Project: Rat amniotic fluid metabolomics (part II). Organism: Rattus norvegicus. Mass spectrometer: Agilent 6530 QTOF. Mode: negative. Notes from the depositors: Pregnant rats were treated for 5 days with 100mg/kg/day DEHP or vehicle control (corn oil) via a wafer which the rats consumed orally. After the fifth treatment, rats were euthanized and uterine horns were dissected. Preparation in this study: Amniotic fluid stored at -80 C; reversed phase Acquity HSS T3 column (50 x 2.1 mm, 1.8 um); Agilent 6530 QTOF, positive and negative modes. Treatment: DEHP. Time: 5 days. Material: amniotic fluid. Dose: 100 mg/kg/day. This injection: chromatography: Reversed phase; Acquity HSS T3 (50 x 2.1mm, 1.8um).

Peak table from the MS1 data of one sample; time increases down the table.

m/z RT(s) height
529.290 1314 2.9e3
475.306 1314 2.3e3
668.274 1314 2.4e3
607.307 1314 2.0e3
624.265 1314 1.7e3
211.917 1314 1.2e3
664.263 1314 9.5e2
596.274 1315 2.3e3
736.260 1315 1.3e3
255.822 1315 1.2e3
221.945 1315 1.4e3
180.900 1315 1.1e3
249.149 1315 9.9e2
451.264 1315 9.3e2
165.895 1316 2.0e3
279.161 1316 9.5e2
117.929 1316 3.2e3
309.168 1316 1.6e3
967.004 1316 1.5e3
215.873 1316 1.3e3
246.886 1316 1.0e3
175.957 1316 1.0e3
632.319 1317 3.7e3
431.317 1317 2.1e3
279.866 1317 1.7e3
622.294 1317 1.3e3
700.302 1317 1.0e3
160.842 1317 2.2e3
694.287 1317 1.5e3
636.259 1317 1.3e3
271.835 1317 1.1e3
209.833 1317 1.0e3
217.865 1317 9.7e2
205.840 1318 2.5e3
983.998 1318 9.5e2
718.287 1318 2.7e3
383.233 1318 2.6e3
646.291 1318 2.2e3
724.303 1318 1.9e3
416.338 1318 1.6e3
203.886 1318 1.3e3
714.273 1318 1.1e3
406.307 1318 1.0e3
594.303 1318 9.4e2
854.261 1318 9.4e2
660.260 1319 2.5e3
674.277 1319 2.0e3
516.286 1319 1.9e3
786.273 1319 1.6e3
602.302 1319 1.7e3
680.317 1319 9.5e2
568.266 1320 3.7e3
600.205 1320 1.5e3
558.238 1320 1.4e3
630.239 1320 1.4e3
215.870 1320 1.2e3
125.874 1320 1.1e3
654.235 1320 1.3e3
624.206 1320 1.3e3
592.266 1321 3.5e3
582.237 1321 1.2e3
260.908 1321 1.0e3
281.866 1322 9.6e2
365.231 1322 1.4e3
313.240 1322 1.1e3
300.904 1322 1.0e3
427.205 1322 9.4e2
248.965 1323 2.0e3
380.262 1323 1.3e3
269.212 1324 3.0e3
114.934 1324 1.5e3
700.304 1324 2.5e3
622.291 1324 2.4e3
762.273 1324 1.6e3
170.871 1324 1.4e3
637.266 1324 1.3e3
650.276 1325 3.2e3
694.288 1325 3.0e3
786.274 1325 2.9e3
504.307 1325 1.8e3
213.186 1325 1.4e3
854.262 1325 1.3e3
225.186 1325 1.2e3
180.899 1325 1.2e3
85.947 1325 1.1e3
792.288 1325 1.1e3
776.245 1325 1.0e3
602.301 1325 4.4e3
724.305 1325 4.2e3
528.308 1325 3.9e3
646.288 1325 3.9e3
842.589 1325 3.6e3
680.317 1325 2.3e3
382.182 1325 1.6e3
818.588 1325 1.5e3
708.259 1325 1.5e3
684.261 1325 1.4e3
736.257 1325 1.4e3
714.271 1325 1.3e3
636.257 1326 3.2e3
155.001 1326 1.0e3
742.275 1326 1.5e3
544.270 1326 1.2e3
624.205 1327 3.5e3
600.205 1327 3.2e3
630.237 1327 2.0e3
333.220 1327 1.7e3
295.226 1327 1.3e3
977.564 1327 1.1e3
335.234 1327 4.5e3
273.185 1327 2.7e3
654.235 1327 1.9e3
722.224 1327 1.2e3
509.334 1327 1.1e3
995.611 1328 4.0e3
383.256 1328 2.6e3
443.243 1328 1.8e3
738.266 1328 1.7e3
153.869 1328 1.2e3
728.241 1328 1.1e3
136.861 1328 9.9e2
670.288 1328 2.9e3
626.271 1328 2.6e3
598.287 1328 1.5e3
243.890 1328 1.2e3
480.309 1328 1.1e3
552.330 1329 2.9e3
382.258 1329 2.0e3
527.296 1329 1.0e3
316.946 1329 9.9e2
520.264 1329 9.6e2
238.930 1329 9.4e2
502.151 1330 1.7e3
281.865 1330 9.3e2
347.258 1330 1.4e3
213.182 1330 1.2e3
429.217 1330 1.1e3
269.841 1330 1.1e3
279.866 1331 1.2e3
257.211 1331 1.0e3
164.926 1331 4.4e3
310.930 1331 2.6e3
205.840 1331 2.2e3
232.915 1331 1.6e3
233.863 1332 1.4e3
309.174 1332 3.5e3
502.292 1332 1.9e3
378.918 1332 1.7e3
162.933 1332 1.1e3
260.911 1332 9.9e2
304.913 1333 2.1e3
118.927 1333 1.7e3
372.900 1333 1.7e3
440.888 1333 1.5e3
508.876 1333 1.2e3
131.047 1333 2.2e3
207.837 1333 2.2e3
275.168 1334 3.5e3
203.886 1334 1.4e3
361.202 1334 1.4e3
666.277 1335 2.1e3
660.260 1335 2.0e3
744.290 1335 1.8e3
728.246 1335 1.6e3
680.243 1335 1.1e3
662.257 1335 9.9e2
738.276 1335 4.9e3
480.308 1335 4.8e3
806.262 1335 2.6e3
688.261 1335 2.3e3
115.956 1335 2.3e3
179.055 1335 1.5e3
231.930 1335 1.3e3
640.257 1335 1.2e3
172.868 1335 1.2e3
225.061 1335 1.1e3
377.445 1335 1.1e3
794.578 1335 1.1e3
400.213 1336 4.6e3
159.946 1336 2.8e3
694.265 1336 1.2e3
85.947 1336 1.2e3
766.560 1336 1.0e3
537.084 1336 9.6e2
299.255 1336 4.9e3
520.266 1336 2.8e3
215.033 1336 1.4e3
552.204 1336 1.3e3
734.261 1336 1.3e3
512.193 1336 1.2e3
556.317 1337 3.5e3
973.627 1337 1.7e3
295.225 1337 1.4e3
558.316 1337 1.3e3
874.248 1337 1.2e3
796.231 1337 1.1e3
510.234 1337 9.8e2
634.335 1337 2.2e3
450.268 1337 1.6e3
502.293 1338 5.0e3
662.270 1338 1.2e3
121.905 1338 2.0e3
251.201 1338 1.9e3
492.115 1338 1.6e3
342.264 1338 9.7e2
215.870 1338 9.4e2
201.889 1339 2.0e3
488.244 1339 2.0e3
135.899 1339 1.4e3
184.909 1339 9.7e2
345.243 1339 3.1e3
205.840 1339 2.4e3
310.930 1339 2.2e3
670.392 1339 2.1e3
460.279 1339 1.5e3
508.124 1339 1.1e3
190.927 1339 1.1e3
128.880 1339 9.9e2
235.858 1339 9.7e2
275.169 1340 3.9e3
146.927 1340 3.0e3
378.918 1340 1.8e3
604.316 1340 1.9e3
166.923 1340 1.7e3
682.332 1340 1.0e3
164.926 1341 3.6e3
372.900 1341 1.4e3
594.282 1341 1.4e3
321.238 1341 1.3e3
482.874 1341 9.5e2
260.911 1341 1.1e3
119.908 1342 4.5e3
580.316 1342 4.1e3
658.333 1342 2.5e3
504.144 1342 2.0e3
506.131 1342 1.4e3
490.155 1342 1.2e3
720.293 1342 1.3e3
754.258 1342 1.1e3
696.303 1343 5.1e3
638.276 1343 4.7e3
702.320 1343 4.0e3
624.305 1343 3.9e3
764.290 1343 2.6e3
239.201 1343 1.4e3
457.140 1343 1.0e3
243.890 1343 9.5e2
415.249 1343 4.1e3
421.203 1343 3.1e3
506.325 1343 2.5e3
832.277 1343 1.8e3
498.188 1343 1.6e3
770.306 1343 1.4e3
692.291 1343 1.4e3
714.275 1343 1.3e3
377.444 1343 1.3e3
686.274 1343 1.3e3
423.275 1343 1.2e3
546.281 1344 3.4e3
502.148 1344 2.5e3
578.217 1344 2.4e3
488.161 1344 1.4e3
536.249 1344 1.2e3
138.896 1344 9.3e2
516.153 1344 1.8e3
494.107 1344 1.5e3
149.918 1344 9.8e2
316.947 1344 9.5e2
640.362 1345 3.3e3
792.574 1345 1.4e3
469.173 1345 1.1e3
307.204 1346 2.8e3
251.201 1346 2.7e3
354.151 1346 1.8e3
552.311 1346 1.2e3
557.332 1346 3.9e3
377.130 1346 2.4e3
348.101 1346 2.2e3
558.327 1346 2.0e3
561.120 1346 1.7e3
583.370 1346 1.5e3
357.072 1346 1.5e3
414.139 1346 1.5e3
545.378 1346 1.4e3
443.122 1346 1.2e3
429.268 1346 1.2e3
323.193 1346 1.1e3
554.338 1346 1.1e3
748.549 1346 1.0e3
359.070 1346 1.0e3
603.503 1346 1.0e3
364.180 1346 9.1e2
425.148 1347 5.0e3
477.392 1347 4.4e3
365.104 1347 4.2e3
539.358 1347 4.1e3
285.162 1347 4.1e3
538.333 1347 3.2e3
607.348 1347 2.8e3
493.132 1347 2.7e3
582.359 1347 2.4e3
355.074 1347 2.3e3
559.328 1347 1.8e3
415.122 1347 1.8e3
455.409 1347 1.6e3
547.308 1347 1.4e3
675.337 1347 1.4e3
443.116 1347 1.3e3
721.563 1347 1.1e3
353.202 1347 1.0e3
739.533 1347 1.0e3
400.158 1347 2.8e3
277.184 1347 2.5e3
347.125 1347 2.4e3
279.164 1347 2.0e3
524.336 1347 1.9e3
606.334 1347 1.7e3
447.276 1347 1.6e3
313.168 1347 1.4e3
555.105 1347 1.3e3
487.120 1347 1.3e3
342.150 1347 1.2e3
684.346 1347 1.1e3
349.242 1347 1.1e3
623.092 1347 1.0e3
451.308 1347 1.0e3
426.157 1347 9.4e2
653.405 1348 1.3e3
389.248 1348 3.4e3
399.272 1348 2.7e3
554.345 1349 4.8e3
115.954 1349 1.2e3
371.239 1349 1.1e3
102.933 1350 3.0e3
655.420 1350 1.1e3
102.954 1350 3.0e3
325.216 1350 2.2e3
712.439 1350 2.1e3
594.343 1350 1.6e3
345.205 1350 1.6e3
504.146 1350 1.4e3
395.246 1350 1.3e3
680.412 1350 1.1e3
205.840 1350 1.1e3
260.907 1350 9.4e2
119.908 1351 3.7e3
592.361 1351 3.5e3
438.301 1351 3.1e3
516.321 1351 2.1e3
488.157 1351 1.4e3
407.178 1351 1.2e3
664.419 1351 2.6e3
375.270 1351 1.7e3
276.172 1351 1.0e3
464.181 1351 9.5e2
347.258 1352 4.1e3
554.330 1352 2.0e3
504.309 1352 1.4e3
431.189 1352 1.2e3
172.869 1352 9.9e2
518.154 1352 1.5e3
446.215 1352 1.1e3
516.155 1353 2.0e3
429.265 1353 4.5e3
297.242 1353 4.3e3
530.294 1353 1.2e3
802.425 1353 9.8e2
558.332 1354 3.7e3
102.945 1354 3.1e3
426.171 1354 1.9e3
457.168 1354 1.1e3
441.135 1354 1.0e3
383.173 1354 3.9e3
599.507 1354 3.8e3
299.226 1354 3.4e3
401.149 1354 2.8e3
382.145 1354 2.6e3
451.164 1354 2.1e3
716.427 1354 2.0e3
372.118 1354 1.9e3
389.191 1354 1.7e3
313.174 1354 1.7e3
519.153 1354 1.5e3
373.143 1354 1.3e3
393.118 1354 1.3e3
449.319 1354 1.0e3
138.895 1354 9.3e2
585.492 1355 2.9e3
379.156 1355 2.1e3
695.433 1355 1.9e3
794.445 1355 1.2e3
431.190 1355 1.1e3
394.294 1355 1.0e3
464.314 1356 1.8e3
360.117 1356 1.5e3
341.142 1356 1.3e3
403.150 1356 1.1e3
642.377 1356 4.8e3
375.275 1356 4.2e3
554.328 1356 3.5e3
